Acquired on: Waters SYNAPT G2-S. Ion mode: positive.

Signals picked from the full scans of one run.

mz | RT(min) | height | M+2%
121.101 | 4.61 | 8.8e2 | -
294.169 | 4.61 | 7.9e2 | -
219.101 | 4.61 | 6.3e2 | -
187.075 | 4.61 | 6.2e2 | -
165.127 | 4.61 | 5.8e2 | -
317.135 | 4.61 | 5.6e2 | -
353.156 | 4.61 | 5.3e2 | -
207.067 | 4.61 | 5.2e2 | -
153.067 | 4.61 | 4.6e2 | -
279.158 | 4.61 | 2.7e2 | -
111.969 | 4.61 | 2.3e2 | -
308.153 | 4.61 | 1.9e2 | -
409.183 | 4.67 | 1.7e3 | -
199.022 | 4.67 | 1.2e3 | -
147.117 | 4.67 | 1.2e3 | -
137.060 | 4.67 | 1.1e3 | -
455.187 | 4.67 | 9.0e2 | -
273.110 | 4.67 | 7.2e2 | -
235.170 | 4.67 | 6.0e2 | -
175.075 | 4.67 | 4.6e2 | -
124.956 | 4.67 | 4.0e2 | -
177.055 | 4.67 | 3.5e2 | -
227.125 | 4.75 | 1.9e3 | -
317.210 | 4.75 | 1.9e3 | -
450.174 | 4.75 | 1.4e3 | -
142.966 | 4.75 | 8.2e2 | -
189.127 | 4.75 | 6.5e2 | -
387.163 | 4.75 | 4.9e2 | -
171.117 | 4.75 | 4.9e2 | -
262.856 | 4.75 | 2.9e2 | -
293.138 | 4.80 | 2.0e3 | -
145.103 | 4.80 | 1.5e3 | -
211.148 | 4.80 | 1.3e3 | -
235.133 | 4.80 | 1.2e3 | -
147.080 | 4.80 | 9.3e2 | -
185.132 | 4.80 | 9.0e2 | -
157.101 | 4.80 | 7.8e2 | -
217.123 | 4.80 | 5.1e2 | -
179.066 | 4.80 | 4.7e2 | -
191.941 | 4.80 | 4.5e2 | -
117.959 | 4.80 | 3.5e2 | -
194.928 | 4.80 | 3.3e2 | -
307.114 | 4.80 | 3.2e2 | -
192.110 | 4.80 | 2.8e2 | -
391.134 | 4.86 | 2.0e3 | -
253.195 | 4.86 | 1.7e3 | -
431.125 | 4.86 | 7.5e2 | -
208.944 | 4.86 | 7.1e2 | -
130.966 | 4.86 | 6.9e2 | -
279.122 | 4.86 | 3.8e2 | -
220.112 | 4.86 | 2.8e2 | -
137.964 | 4.86 | 2.6e2 | -
271.165 | 4.94 | 2.1e3 | -
194.118 | 4.94 | 8.4e2 | -
114.971 | 4.94 | 6.7e2 | -
214.917 | 4.94 | 4.5e2 | -
261.132 | 4.94 | 4.3e2 | -
138.990 | 4.94 | 3.6e2 | -
489.135 | 4.94 | 2.6e2 | -
191.143 | 5.00 | 1.8e3 | -
223.907 | 5.00 | 8.4e2 | -
305.150 | 5.00 | 6.0e2 | -
192.923 | 5.00 | 5.4e2 | -
213.923 | 5.00 | 2.8e2 | -
247.892 | 5.00 | 2.2e2 | -
130.978 | 5.00 | 1.8e2 | -
537.228 | 5.08 | 1.9e3 | -
190.933 | 5.08 | 1.6e3 | -
180.103 | 5.08 | 1.3e3 | -
112.956 | 5.08 | 9.5e2 | -
245.894 | 5.08 | 5.9e2 | -
201.092 | 5.08 | 2.3e2 | -
253.143 | 5.13 | 1.7e3 | -
209.116 | 5.13 | 1.1e3 | -
247.097 | 5.13 | 1.1e3 | -
305.186 | 5.13 | 9.4e2 | -
289.102 | 5.13 | 8.5e2 | -
486.232 | 5.13 | 7.7e2 | -
281.172 | 5.13 | 7.5e2 | -
223.169 | 5.13 | 7.0e2 | -
145.930 | 5.13 | 4.3e2 | -
288.920 | 5.13 | 3.6e2 | -
193.916 | 5.13 | 3.5e2 | -
345.177 | 5.13 | 2.8e2 | -
297.166 | 5.21 | 1.9e3 | -
117.935 | 5.21 | 9.8e2 | -
167.917 | 5.21 | 6.9e2 | -
131.951 | 5.21 | 5.6e2 | -
303.090 | 5.21 | 2.7e2 | -
186.957 | 5.21 | 2.2e2 | -
385.146 | 5.27 | 1.3e3 | -
268.910 | 5.27 | 9.9e2 | -
236.939 | 5.27 | 9.7e2 | -
209.939 | 5.27 | 7.0e2 | -
181.085 | 5.27 | 4.2e2 | -
218.928 | 5.32 | 1.1e3 | -
179.917 | 5.32 | 4.6e2 | -
213.109 | 5.32 | 4.5e2 | -
467.188 | 5.32 | 3.9e2 | -
332.094 | 5.32 | 3.3e2 | -
